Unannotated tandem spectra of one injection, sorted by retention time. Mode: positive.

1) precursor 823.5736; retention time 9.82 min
177.108 1%; 823.573 100%

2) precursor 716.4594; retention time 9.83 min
133.086 8%; 144.075 6%; 166.087 5%; 177.112 3%; 188.101 5%; 377.213 4%; 573.491 4%; 716.459 100%

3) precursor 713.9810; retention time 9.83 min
133.088 67%; 144.075 100%; 166.090 50%; 177.114 42%; 188.101 69%; 573.495 54%; 574.488 54%; 633.448 42%

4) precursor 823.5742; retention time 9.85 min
823.439 25%; 823.573 100%

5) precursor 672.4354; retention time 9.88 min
133.086 3%; 144.076 4%; 177.112 3%; 188.104 3%; 210.116 2%; 221.136 3%; 289.161 3%; 672.435 100%

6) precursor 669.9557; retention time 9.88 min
133.086 100%; 144.077 88%; 166.088 68%; 177.112 99%; 210.115 58%; 283.264 62%; 333.188 52%; 377.213 65%; 419.229 43%; 421.239 42%

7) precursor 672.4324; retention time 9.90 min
133.085 4%; 166.089 5%; 177.113 9%; 283.264 6%; 311.292 8%; 672.433 100%

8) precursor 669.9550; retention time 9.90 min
133.085 100%; 166.089 42%; 177.111 82%; 283.260 96%; 311.293 42%; 333.188 35%; 377.219 36%

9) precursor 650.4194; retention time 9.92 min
133.085 4%; 255.234 4%; 283.263 4%; 647.470 100%; 648.472 67%; 650.418 80%

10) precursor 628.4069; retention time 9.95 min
133.085 8%; 166.089 3%; 177.112 6%; 241.181 30%; 242.182 5%; 283.261 14%; 284.263 5%; 311.293 33%; 312.296 8%; 421.237 3%; 626.360 3%; 626.534 16%; 628.406 100%

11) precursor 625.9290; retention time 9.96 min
133.086 52%; 177.112 26%; 221.133 15%; 241.181 100%; 242.182 21%; 283.262 56%; 284.265 13%; 311.295 100%; 312.299 26%

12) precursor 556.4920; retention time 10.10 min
171.137 21%; 199.169 92%; 200.172 12%; 227.201 16%; 255.230 19%; 256.235 5%; 283.262 100%; 284.266 22%; 301.210 30%; 302.214 6%; 311.294 21%; 312.298 5%; 498.279 5%; 556.491 18%

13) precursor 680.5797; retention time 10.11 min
135.116 4%; 163.147 5%; 261.222 4%; 281.248 15%; 283.262 100%; 284.266 26%; 285.270 4%; 295.227 5%; 305.247 18%; 306.254 5%; 307.262 4%; 309.278 18%; 323.255 4%; 677.596 4%; 680.581 44%

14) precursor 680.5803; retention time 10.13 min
121.100 4%; 135.116 6%; 187.152 4%; 261.221 6%; 281.246 10%; 283.263 100%; 284.265 30%; 295.223 8%; 305.246 20%; 309.279 11%; 323.257 6%; 678.564 9%; 680.581 42%

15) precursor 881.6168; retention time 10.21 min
877.669 2%; 881.617 100%

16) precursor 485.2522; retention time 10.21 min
142.939 12%; 405.291 4%; 483.378 2%; 485.252 100%

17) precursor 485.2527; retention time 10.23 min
142.939 17%; 144.934 2%; 405.297 5%; 485.252 100%

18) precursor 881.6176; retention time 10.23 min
311.299 2%; 881.618 100%

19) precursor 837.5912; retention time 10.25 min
837.476 1%; 837.592 100%

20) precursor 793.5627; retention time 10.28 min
133.086 1%; 793.563 100%

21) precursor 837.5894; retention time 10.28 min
529.280 5%; 837.588 100%

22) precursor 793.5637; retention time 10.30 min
791.543 1%; 793.564 100%

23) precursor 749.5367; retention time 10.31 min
749.406 7%; 749.537 100%

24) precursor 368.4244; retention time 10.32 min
324.324 18%; 325.327 6%; 368.424 100%

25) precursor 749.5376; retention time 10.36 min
184.076 4%; 747.530 4%; 749.537 100%

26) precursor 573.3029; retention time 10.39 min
185.153 7%; 199.168 4%; 213.186 6%; 227.203 3%; 283.262 5%; 311.293 11%; 312.297 4%; 453.353 12%; 493.344 4%; 570.501 3%; 573.303 100%

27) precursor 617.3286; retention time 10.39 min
133.085 2%; 497.381 6%; 537.368 3%; 617.328 100%

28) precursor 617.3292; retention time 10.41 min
497.380 9%; 498.387 3%; 537.372 3%; 617.328 100%

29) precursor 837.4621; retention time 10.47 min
736.524 8%; 737.530 5%; 837.463 100%

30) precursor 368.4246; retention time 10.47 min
91.055 5%; 107.083 4%; 117.069 4%; 119.084 5%; 123.114 4%; 145.102 16%; 147.117 8%; 157.104 4%; 159.117 16%; 161.132 8%; 199.151 6%; 203.180 4%; 213.161 5%; 324.323 10%; 368.424 100%

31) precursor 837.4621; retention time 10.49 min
735.512 3%; 736.528 5%; 737.532 4%; 837.461 100%

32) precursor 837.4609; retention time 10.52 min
144.075 4%; 166.097 4%; 736.529 4%; 737.523 4%; 837.463 100%

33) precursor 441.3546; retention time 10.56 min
91.055 1%; 352.393 6%; 424.446 1%; 441.354 100%

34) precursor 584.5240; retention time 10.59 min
199.170 13%; 227.199 51%; 228.204 6%; 255.231 100%; 256.235 16%; 283.263 47%; 284.266 17%; 311.293 8%; 584.524 21%

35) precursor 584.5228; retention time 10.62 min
199.169 15%; 227.200 56%; 228.202 11%; 255.231 100%; 256.234 19%; 283.263 70%; 284.267 12%; 311.295 17%; 312.296 5%; 584.522 26%

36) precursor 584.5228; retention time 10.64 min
199.169 23%; 227.200 52%; 228.203 6%; 255.231 100%; 256.234 23%; 283.263 60%; 284.265 12%; 311.293 28%; 312.296 12%; 584.522 30%

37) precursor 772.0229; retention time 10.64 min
117.089 35%; 133.086 100%; 144.077 37%; 161.116 32%; 166.090 84%; 175.097 35%; 177.111 80%; 184.073 38%; 188.103 31%; 210.114 33%; 221.139 41%; 254.142 34%; 377.215 39%; 769.494 35%

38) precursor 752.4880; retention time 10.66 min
133.086 9%; 144.075 3%; 166.090 3%; 177.112 8%; 184.075 3%; 188.103 2%; 210.113 2%; 377.211 2%; 752.488 100%

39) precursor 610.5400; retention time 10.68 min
227.201 68%; 228.202 12%; 253.217 67%; 254.218 15%; 255.232 100%; 256.234 21%; 281.248 94%; 282.250 20%; 283.263 75%; 284.266 16%; 285.269 5%; 309.279 55%; 310.281 13%; 610.539 50%

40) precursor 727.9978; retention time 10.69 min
133.087 100%; 144.078 75%; 166.088 47%; 177.111 54%; 188.101 25%; 221.138 49%; 232.131 25%; 333.187 25%; 377.214 30%; 421.242 26%

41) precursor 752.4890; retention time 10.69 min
133.086 7%; 144.076 12%; 166.091 7%; 177.114 9%; 184.072 8%; 311.293 9%; 752.490 100%

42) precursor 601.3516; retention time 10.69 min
135.043 11%; 161.060 9%; 161.096 15%; 189.055 100%; 190.058 9%; 215.108 5%; 253.159 7%; 256.107 5%; 281.152 5%; 295.097 7%; 321.149 15%; 322.148 7%

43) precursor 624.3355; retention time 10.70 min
511.209 67%; 512.212 34%; 513.213 14%; 622.497 13%; 624.336 100%

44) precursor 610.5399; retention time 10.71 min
227.199 43%; 228.204 8%; 253.216 95%; 254.219 18%; 255.231 57%; 256.234 10%; 281.247 60%; 282.250 11%; 283.263 100%; 284.265 23%; 309.278 34%; 310.282 8%; 610.540 38%

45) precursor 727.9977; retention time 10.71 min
133.086 100%; 144.076 87%; 166.090 92%; 177.114 65%; 188.105 39%; 289.163 49%; 311.294 39%; 312.292 51%; 377.212 56%

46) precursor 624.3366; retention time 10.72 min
135.045 6%; 236.238 6%; 255.100 8%; 278.094 7%; 511.206 60%; 512.216 30%; 513.217 8%; 622.501 43%; 624.338 100%

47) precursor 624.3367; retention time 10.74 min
255.095 7%; 278.089 5%; 455.237 7%; 493.193 8%; 511.209 65%; 512.214 21%; 513.214 7%; 622.498 39%; 624.336 100%

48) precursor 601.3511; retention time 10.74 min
135.043 54%; 148.056 6%; 159.045 9%; 161.096 17%; 189.055 15%; 215.107 100%; 216.110 22%; 239.238 6%; 256.109 75%; 257.113 20%; 263.233 9%; 267.099 7%; 280.264 11%; 295.097 94%; 296.099 14%; 471.213 10%; 472.223 6%; 599.451 9%

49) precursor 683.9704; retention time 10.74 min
133.086 63%; 144.076 40%; 166.089 21%; 177.112 44%; 188.102 17%; 221.137 23%; 283.262 100%; 284.267 21%; 297.240 35%; 305.251 18%; 311.293 45%; 323.257 22%; 325.273 60%; 326.275 16%; 421.242 17%; 680.448 16%; 680.578 22%; 681.557 14%

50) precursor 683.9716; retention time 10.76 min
133.085 48%; 144.075 22%; 166.089 41%; 177.112 47%; 188.103 20%; 221.138 15%; 283.263 100%; 284.267 25%; 297.242 30%; 298.248 11%; 311.296 36%; 312.299 13%; 323.260 10%; 325.272 73%; 326.277 13%; 333.189 12%; 377.215 17%; 421.243 15%

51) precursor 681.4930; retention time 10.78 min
133.086 13%; 144.078 7%; 166.088 7%; 177.113 14%; 283.263 100%; 284.265 13%; 297.243 14%; 311.293 36%; 312.297 8%; 323.257 16%; 324.266 5%; 325.274 52%; 326.276 12%; 333.191 6%; 377.212 6%; 421.239 8%; 678.932 6%; 679.438 15%

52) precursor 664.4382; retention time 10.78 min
133.086 4%; 144.077 3%; 166.090 2%; 177.113 4%; 188.101 2%; 221.141 1%; 283.261 2%; 309.277 6%; 311.293 10%; 312.297 2%; 333.188 2%; 377.215 2%; 661.483 2%; 662.476 2%; 664.437 100%

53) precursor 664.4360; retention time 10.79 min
133.085 3%; 144.075 3%; 166.088 3%; 177.112 3%; 188.102 4%; 210.118 1%; 221.138 1%; 283.257 1%; 284.272 1%; 309.277 3%; 311.294 9%; 312.299 2%; 333.184 1%; 377.211 2%; 421.242 2%; 499.351 1%; 661.483 2%; 664.436 100%

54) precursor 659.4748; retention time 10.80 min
131.073 6%; 133.085 23%; 144.076 20%; 161.116 6%; 166.090 11%; 177.112 18%; 188.101 15%; 221.137 8%; 232.127 6%; 265.167 6%; 281.252 8%; 283.261 13%; 333.187 6%; 377.213 10%; 421.238 8%; 656.440 8%; 657.370 7%; 659.467 100%

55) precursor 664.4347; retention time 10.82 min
133.083 3%; 144.075 5%; 166.088 4%; 177.111 7%; 283.263 5%; 309.278 8%; 311.294 24%; 312.296 7%; 661.474 3%; 664.435 100%

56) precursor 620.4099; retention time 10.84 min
133.085 4%; 144.074 6%; 166.089 4%; 177.110 4%; 210.119 3%; 236.233 3%; 377.213 4%; 617.454 4%; 618.459 3%; 620.410 100%

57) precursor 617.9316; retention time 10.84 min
133.084 52%; 144.076 28%; 166.090 30%; 177.112 73%; 221.137 15%; 333.185 25%; 377.216 23%; 613.341 14%; 615.443 100%

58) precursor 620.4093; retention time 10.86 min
133.086 6%; 144.075 4%; 166.088 3%; 177.111 4%; 188.101 3%; 210.115 1%; 221.136 1%; 269.246 3%; 333.186 3%; 377.214 2%; 421.240 2%; 620.410 100%

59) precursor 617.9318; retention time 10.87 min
133.086 100%; 144.077 61%; 166.089 42%; 177.111 70%; 178.120 22%; 188.104 26%; 199.093 21%; 221.138 39%; 333.189 24%; 375.201 21%; 377.213 30%; 613.338 21%; 615.442 61%

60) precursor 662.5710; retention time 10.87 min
255.233 5%; 281.247 100%; 282.250 21%; 283.263 13%; 303.230 4%; 307.263 71%; 308.267 19%; 309.277 12%; 311.294 15%; 662.567 27%

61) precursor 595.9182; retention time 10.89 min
133.085 19%; 144.076 14%; 166.089 6%; 177.112 14%; 213.183 9%; 227.199 13%; 241.216 36%; 255.231 100%; 256.236 9%; 269.247 98%; 270.252 10%; 283.262 27%; 297.278 9%; 311.295 6%; 333.187 7%; 377.211 9%; 419.225 5%; 421.239 5%

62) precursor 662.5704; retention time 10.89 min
281.247 100%; 282.250 19%; 283.258 10%; 305.244 6%; 307.262 65%; 308.266 11%; 309.278 13%; 311.295 8%; 662.569 32%

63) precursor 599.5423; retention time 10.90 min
213.184 5%; 227.201 19%; 228.204 5%; 241.215 22%; 255.231 100%; 256.235 18%; 269.247 73%; 270.250 13%; 283.262 25%; 284.265 9%; 297.278 10%; 311.293 13%; 597.436 10%; 599.543 15%

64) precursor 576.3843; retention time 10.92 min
133.087 4%; 144.077 4%; 166.091 4%; 177.113 4%; 221.138 2%; 289.164 2%; 333.189 2%; 375.198 3%; 377.214 2%; 421.237 2%; 569.316 2%; 576.384 100%

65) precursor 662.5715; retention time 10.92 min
107.085 7%; 255.231 6%; 279.228 6%; 281.247 100%; 282.251 20%; 283.262 57%; 284.267 11%; 305.246 31%; 306.248 10%; 307.262 61%; 308.268 13%; 309.277 16%; 310.284 5%; 311.293 12%; 662.570 54%

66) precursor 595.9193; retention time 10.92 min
133.087 21%; 144.077 15%; 177.112 19%; 221.139 9%; 227.199 24%; 241.218 20%; 255.232 100%; 256.235 18%; 269.247 93%; 283.260 23%; 297.277 21%; 311.293 18%

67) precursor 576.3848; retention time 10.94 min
133.086 2%; 144.077 4%; 166.088 3%; 177.112 4%; 188.102 2%; 377.212 3%; 397.331 2%; 569.308 4%; 576.384 100%

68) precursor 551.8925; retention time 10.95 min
124.081 32%; 133.086 100%; 144.076 87%; 177.112 95%; 188.102 36%; 375.193 35%; 421.238 35%; 427.301 34%; 525.292 54%; 549.558 36%

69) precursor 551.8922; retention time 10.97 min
133.086 79%; 134.089 46%; 144.077 100%; 166.089 67%; 177.112 87%; 188.104 43%; 205.001 33%; 221.138 62%; 254.250 43%; 265.159 33%; 289.165 31%; 333.187 45%; 377.208 62%; 421.243 27%; 525.294 59%; 549.545 29%

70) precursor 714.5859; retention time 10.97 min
99.044 5%; 130.086 10%; 143.094 5%; 199.133 29%; 215.127 31%; 247.141 12%; 260.148 19%; 274.165 5%; 283.262 100%; 284.266 24%; 311.294 18%; 312.296 10%; 326.304 14%; 456.367 27%; 457.373 7%; 556.455 10%; 572.454 6%; 711.626 10%

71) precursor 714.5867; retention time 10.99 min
99.044 5%; 130.086 8%; 199.133 23%; 200.135 5%; 215.128 33%; 247.141 13%; 260.149 16%; 274.163 5%; 283.263 100%; 284.266 17%; 311.294 11%; 312.297 8%; 326.304 10%; 456.369 16%; 556.454 9%; 572.453 6%

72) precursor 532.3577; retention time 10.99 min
133.086 4%; 144.077 4%; 166.088 5%; 177.112 4%; 199.095 2%; 221.138 3%; 333.185 4%; 377.215 2%; 419.224 2%; 525.287 5%; 529.394 2%; 532.357 100%

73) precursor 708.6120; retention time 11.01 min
184.073 5%; 307.262 7%; 309.279 15%; 311.294 100%; 312.297 21%; 323.258 44%; 324.262 8%; 325.273 21%; 708.612 35%

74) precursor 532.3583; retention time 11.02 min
133.084 5%; 144.076 12%; 177.112 5%; 221.139 4%; 227.130 4%; 377.215 5%; 525.290 5%; 532.356 100%

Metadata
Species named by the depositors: Homo sapiens
Instrument: maXis
Sample: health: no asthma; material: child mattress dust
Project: Mattress Dust
Keywords: asthma
MassIVE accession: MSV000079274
